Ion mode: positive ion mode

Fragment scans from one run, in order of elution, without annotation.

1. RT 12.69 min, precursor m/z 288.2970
m/z:
70.0691,88.0801,89.0772,102.0908,106.0893,136.0248,149.0321,150.0433,179.0047,196.9720,205.0177,207.0038,248.9960,250.9775,251.9816,270.2885,271.2868,288.2941
RelativeIntensity:
538,999,379,86,670,79,199,128,102,66,75,140,378,129,101,360,77,501

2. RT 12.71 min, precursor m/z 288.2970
m/z:
70.0695,71.0913,81.0536,88.0788,102.0952,106.0908,107.0891,108.0043,124.0922,149.0292,162.0461,178.9739,203.0037,205.0222,206.0208,248.9975,250.9796,270.2835
RelativeIntensity:
231,122,62,999,113,524,73,99,63,63,63,115,80,194,101,288,239,274

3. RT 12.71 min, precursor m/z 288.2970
m/z:
70.0681,88.0800,95.0878,102.0934,106.0907,149.0329,150.1008,176.9970,178.9741,179.0197,194.9537,203.0078,205.0221,206.0209,248.9992,250.9727,270.2923,288.2979
RelativeIntensity:
284,999,48,84,489,100,49,46,120,57,125,62,115,58,72,71,208,439

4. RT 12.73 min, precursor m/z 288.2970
m/z:
70.0700,88.0789,89.0792,102.0915,106.0905,149.0327,161.0767,178.9682,179.0120,194.9911,203.0058,205.0249,248.9897,250.9711,252.9588,270.2842,271.2786,288.2974
RelativeIntensity:
315,999,82,75,759,124,145,76,52,74,89,132,441,158,53,225,54,383

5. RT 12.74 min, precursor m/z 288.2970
m/z:
70.0668,85.1071,88.0789,102.0947,106.0901,192.9866,194.9609,203.0052,205.0244,207.0023,240.9510,245.2749,248.9931,249.9963,250.9753,270.2742,272.2968,288.2949
RelativeIntensity:
366,113,999,390,659,80,86,56,96,97,55,75,308,65,159,107,59,532

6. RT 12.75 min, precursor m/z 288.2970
m/z:
70.0708,71.0852,88.0791,95.0964,102.0947,106.0913,176.9878,193.9844,203.0033,205.0230,222.9425,248.9952,249.9948,250.9682,250.9934,268.0195,270.2839,288.2978
RelativeIntensity:
504,153,842,66,71,999,159,63,98,61,84,485,61,96,71,51,254,918

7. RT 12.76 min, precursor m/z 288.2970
m/z:
70.0693,71.0908,85.1071,88.0782,89.0802,102.0939,106.0898,107.0948,150.0711,159.1176,205.0220,223.0307,248.9931,250.9713,250.9971,267.0032,270.2867,288.2948
RelativeIntensity:
238,59,63,999,232,274,835,96,61,104,74,81,486,201,64,74,287,549

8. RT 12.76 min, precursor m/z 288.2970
m/z:
70.0698,71.0911,88.0789,102.0971,106.0892,111.0504,188.9885,203.0035,205.0242,225.1362,226.2626,233.1549,248.9982,249.9979,250.9675,270.2833,271.2890,288.2962
RelativeIntensity:
554,91,999,144,650,62,73,283,195,217,55,63,132,324,116,311,72,664

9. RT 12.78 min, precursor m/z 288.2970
m/z:
70.0678,71.0841,80.0473,88.0793,102.0930,106.0898,160.0937,169.1376,203.0060,205.0177,207.0010,248.9929,249.0051,250.9743,252.9549,270.2890,271.2933,288.2964
RelativeIntensity:
477,78,114,877,122,902,105,81,132,290,80,517,144,272,226,181,156,999

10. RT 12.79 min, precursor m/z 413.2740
m/z:
67.0556,73.0491,88.0264,107.0867,116.0586,133.0190,172.1190,189.0110,189.0207,189.1435,190.0268,250.9723,301.1470,316.2810,326.9698,327.9716,369.2178,382.9777
RelativeIntensity:
158,448,686,158,999,108,113,135,119,113,130,134,271,108,990,580,115,115

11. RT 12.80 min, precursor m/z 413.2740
m/z:
88.0247,96.0901,116.0492,116.0588,126.1014,133.0138,147.0707,151.0303,156.1418,189.0232,189.0562,252.9786,301.1512,310.3207,326.9760,327.9748,328.3750,399.0102
RelativeIntensity:
201,81,115,238,67,122,99,189,67,792,191,69,76,76,999,122,83,108

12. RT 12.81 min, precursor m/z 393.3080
m/z:
93.0387,121.0324,122.0355,149.0272,150.0307,151.0314
RelativeIntensity:
34,107,73,999,517,65

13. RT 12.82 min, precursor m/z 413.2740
m/z:
73.0516,88.0260,116.0575,116.1170,151.0299,171.0087,175.0744,184.2105,189.0219,230.2559,231.2640,235.0962,238.9339,241.2063,282.8881,301.1504,326.9728,327.9826
RelativeIntensity:
71,82,299,57,79,91,60,93,999,127,135,54,152,51,60,469,474,89

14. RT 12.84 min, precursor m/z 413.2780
m/z:
73.0521,116.0550,118.0540,133.0171,147.0696,171.0133,172.1228,178.8821,189.0199,189.0765,230.2545,250.9687,267.0029,301.1432,326.9730,327.9709,328.9676,413.2789
RelativeIntensity:
215,344,103,144,94,285,235,92,865,96,290,193,179,518,999,224,323,260

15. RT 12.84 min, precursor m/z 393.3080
m/z:
121.0313,122.0361,149.0277,150.0307,151.0320
RelativeIntensity:
109,54,999,477,69

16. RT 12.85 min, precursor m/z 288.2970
m/z:
70.0683,71.0881,88.0795,106.0899,114.8758,134.0702,178.9663,179.0058,192.9772,203.0063,205.0217,222.9443,247.0426,248.9975,250.9676,252.9577,270.2849,288.2975
RelativeIntensity:
360,159,999,619,114,131,201,160,80,103,133,121,102,334,247,92,167,254

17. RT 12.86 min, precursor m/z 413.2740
m/z:
73.0480,88.0239,93.0729,116.0573,133.0108,133.0206,151.0352,169.9061,171.0091,172.1227,189.0196,267.0106,267.9973,301.1473,326.9757,327.9750,382.9868,399.0186
RelativeIntensity:
341,100,129,482,188,125,131,100,127,112,561,145,216,400,999,286,125,104

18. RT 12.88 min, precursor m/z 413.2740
m/z:
73.0495,80.0605,88.0264,116.0559,151.0290,171.0106,172.1174,178.9703,189.0220,217.1084,230.2511,301.1430,301.1627,326.9710,327.9794,328.9656,378.2920,413.2786
RelativeIntensity:
247,62,201,654,78,59,119,100,107,78,71,257,90,999,126,90,101,78

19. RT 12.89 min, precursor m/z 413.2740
m/z:
73.0506,98.1066,116.0577,119.0059,145.0655,156.1422,171.1226,180.0529,230.2588,238.1256,240.2332,250.9957,261.2672,285.0163,298.0905,326.9720,327.9763,328.9593
RelativeIntensity:
307,55,510,69,69,93,73,73,172,60,55,153,55,243,79,999,137,88

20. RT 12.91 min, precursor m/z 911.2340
m/z:
281.0575,283.0554,343.0190,911.2294
RelativeIntensity:
5,5,6,999

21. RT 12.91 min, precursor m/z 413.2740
m/z:
57.0777,59.9957,73.0522,74.0507,88.0245,95.0901,98.0660,116.0567,154.1343,172.1217,193.1587,262.1512,267.0049,320.3128,326.9732,327.9718,328.9675,373.3633
RelativeIntensity:
93,61,310,107,143,179,60,256,85,157,58,69,60,109,999,242,252,60

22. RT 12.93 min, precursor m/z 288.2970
m/z:
70.0673,85.1053,88.0785,102.0945,106.0898,107.0924,148.0926,179.9947,203.0052,206.0214,223.0319,248.9929,249.9941,252.9457,270.2858,271.1096,271.2867,288.2971
RelativeIntensity:
355,86,999,154,572,82,168,141,151,106,84,281,128,80,198,88,101,697

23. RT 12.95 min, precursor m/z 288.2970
m/z:
70.0672,88.0791,102.0956,106.0894,107.0921,139.0567,177.9900,178.9715,179.0027,192.9846,203.0072,205.0152,205.0261,248.9920,250.9723,270.2866,286.2814,288.2976
RelativeIntensity:
235,961,245,999,41,47,35,35,62,54,71,53,68,115,53,225,36,426

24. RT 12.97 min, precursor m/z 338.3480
m/z:
67.0572,69.0732,77.0417,79.0581,81.0735,83.0890,91.0575,93.0731,95.0891,97.0684,97.1046,100.0801,107.0889,109.1058,111.0837,121.1052,135.1215,149.1367
RelativeIntensity:
169,545,209,507,612,999,282,862,828,443,832,231,589,364,333,391,310,148

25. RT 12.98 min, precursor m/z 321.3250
m/z:
69.0719,79.0599,81.0727,83.0881,91.0576,93.0736,95.0887,121.1031,191.0090,207.0345,248.9933,249.9948,250.9901,265.0276,266.0310,281.0577,282.0553,283.0579
RelativeIntensity:
91,108,174,114,95,189,283,69,100,69,999,116,78,517,119,445,120,85

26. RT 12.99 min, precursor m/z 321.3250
m/z:
79.0557,83.0889,93.0732,95.0892,107.0896,109.1043,121.1086,191.0076,205.0192,206.0253,207.0383,248.9923,251.0009,254.9599,265.0264,267.0042,281.0615,282.0617
RelativeIntensity:
159,321,208,316,164,92,104,102,211,111,260,999,92,132,667,207,362,129

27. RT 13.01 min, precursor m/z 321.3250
m/z:
69.0716,79.0575,81.0740,83.0885,91.0571,93.0732,95.0895,97.1037,109.1053,121.1059,135.1199,205.0229,207.0382,248.9955,249.9883,265.0250,281.0422,281.0609
RelativeIntensity:
237,299,568,210,171,307,560,305,228,189,193,283,181,999,208,515,173,560

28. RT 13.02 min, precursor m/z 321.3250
m/z:
67.0579,77.0418,79.0571,81.0730,83.0882,91.0578,93.0721,95.0873,107.0888,109.1061,121.1054,205.0255,207.0349,248.9947,249.9953,250.9789,265.0276,281.0595
RelativeIntensity:
322,196,573,624,525,290,685,604,362,495,241,384,335,999,213,274,879,597

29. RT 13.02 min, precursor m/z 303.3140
m/z:
67.0579,77.0428,79.0582,81.0732,88.0798,91.0585,93.0749,95.0897,107.0898,108.0896,109.1054,121.1024,135.1226,149.1412,177.1214,248.9948,265.0266,265.0410
RelativeIntensity:
218,170,661,560,684,999,905,503,560,243,188,733,441,131,131,292,331,128

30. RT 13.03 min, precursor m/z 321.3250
m/z:
67.0574,69.0725,77.0421,79.0572,81.0727,83.0890,91.0590,93.0726,95.0882,97.1055,109.1055,135.1203,207.0381,248.9952,249.9948,265.0249,266.0298,281.0572
RelativeIntensity:
151,199,116,686,664,438,165,390,999,323,224,227,106,578,95,334,178,268
